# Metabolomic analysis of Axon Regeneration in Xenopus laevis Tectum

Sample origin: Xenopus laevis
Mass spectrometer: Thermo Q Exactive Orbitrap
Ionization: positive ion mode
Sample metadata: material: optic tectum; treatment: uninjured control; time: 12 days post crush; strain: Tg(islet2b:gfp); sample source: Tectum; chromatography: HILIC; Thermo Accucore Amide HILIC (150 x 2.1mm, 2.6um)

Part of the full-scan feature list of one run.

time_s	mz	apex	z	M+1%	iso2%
205	87.062	9.8e4	-	-	-
205	729.523	8.5e4	-	-	-
205	84.731	8.5e4	-	-	-
205	87.399	7.9e4	-	-	-
205	714.468	7.6e4	-	-	-
205	190.143	7.5e4	-	-	-
205	92.732	6.6e4	-	-	-
205	594.374	5.5e4	-	-	-
205	183.136	5.1e4	-	-	-
205	82.731	4.8e4	-	-	-
205	238.128	4.4e4	-	-	-
206	84.507	3.0e5	-	-	-
206	765.560	1.0e5	-	-	-
206	820.615	6.7e4	-	-	-
206	179.040	5.5e4	-	-	-
207	119.144	6.2e4	-	-	-
208	83.040	5.0e4	-	-	-
209	533.339	5.2e5	2	43	-
209	788.615	4.7e5	-	-	-
209	746.568	3.7e5	-	-	-
209	195.149	3.7e5	-	-	-
209	754.535	3.2e5	-	-	-
209	489.313	2.6e5	2	56	-
209	127.086	1.8e5	-	-	-
209	760.618	1.5e5	-	-	-
209	760.611	1.3e5	-	-	-
209	732.579	1.3e5	1	66	-
209	961.595	1.3e5	-	-	-
209	660.421	1.3e5	-	-	-
209	780.515	1.2e5	-	-	-
209	81.618	1.0e5	-	-	-
209	467.801	9.3e4	-	-	-
209	343.294	8.4e4	-	-	-
209	648.421	8.1e4	-	-	-
209	902.572	7.9e4	-	-	-
209	740.484	7.6e4	1	65	-
209	213.105	7.5e4	-	-	-
209	216.195	6.0e4	-	-	-
209	227.121	5.8e4	-	-	-
209	184.073	5.4e4	-	-	-
209	676.452	5.3e4	-	-	-
209	623.409	5.2e4	-	-	-
209	79.840	5.2e4	-	-	-
209	774.625	5.2e4	-	-	-
210	728.520	1.2e5	-	-	-
210	651.440	1.0e5	-	-	-
210	700.453	8.7e4	1	70	-
210	85.040	6.6e4	-	-	-
210	790.620	6.3e4	-	-	-
210	634.406	6.2e4	-	-	-
210	205.143	5.8e4	-	-	-
210	636.458	4.9e4	-	-	-
210	423.274	4.6e4	-	-	-
211	511.326	2.9e5	2	69	-
211	732.517	9.0e4	-	-	-
211	580.359	6.2e4	-	-	-
211	674.437	5.6e4	-	-	-
212	259.143	1.7e5	-	-	-
212	140.143	9.4e4	-	-	-
212	353.144	6.3e4	-	-	-
214	83.068	1.3e5	-	-	-
215	577.412	5.3e4	-	-	-
215	153.102	4.7e4	-	-	-
216	83.053	1.3e5	-	-	-
216	534.342	7.5e4	-	-	-
216	83.041	7.5e4	-	-	-
216	322.294	6.0e4	-	-	-
217	528.307	4.3e5	1	27	-
217	219.149	3.7e5	-	-	-
217	650.437	3.1e5	-	-	-
217	171.149	2.5e5	-	-	-
217	210.148	1.7e5	-	-	-
217	181.133	1.4e5	-	-	-
217	504.307	1.3e5	-	-	-
217	245.128	1.1e5	-	-	-
217	530.322	1.1e5	-	-	-
217	548.273	7.7e4	-	-	-
217	428.372	6.1e4	-	-	-
217	524.275	6.1e4	-	-	-
217	594.375	5.1e4	-	-	-
217	438.297	4.8e4	-	-	-
217	244.226	4.4e4	-	-	-
217	908.540	4.1e4	-	-	-
217	157.133	4.0e4	-	-	-
218	184.073	9.4e4	-	-	-
218	385.377	8.6e4	-	-	-
220	200.996	5.3e4	-	-	-
221	600.882	7.0e4	-	-	-
221	95.062	5.5e4	-	-	-
221	155.154	5.4e4	-	-	-
221	212.985	5.3e4	-	-	-
221	83.070	5.1e4	-	-	-
222	166.107	6.1e4	-	-	-
222	453.279	5.3e4	-	-	-
222	432.237	5.3e4	-	-	-
222	115.050	5.1e4	-	-	-
222	789.339	4.3e4	-	-	-
223	83.056	1.9e5	-	-	-
223	134.081	1.6e5	-	-	-
224	150.091	4.5e4	-	-	-
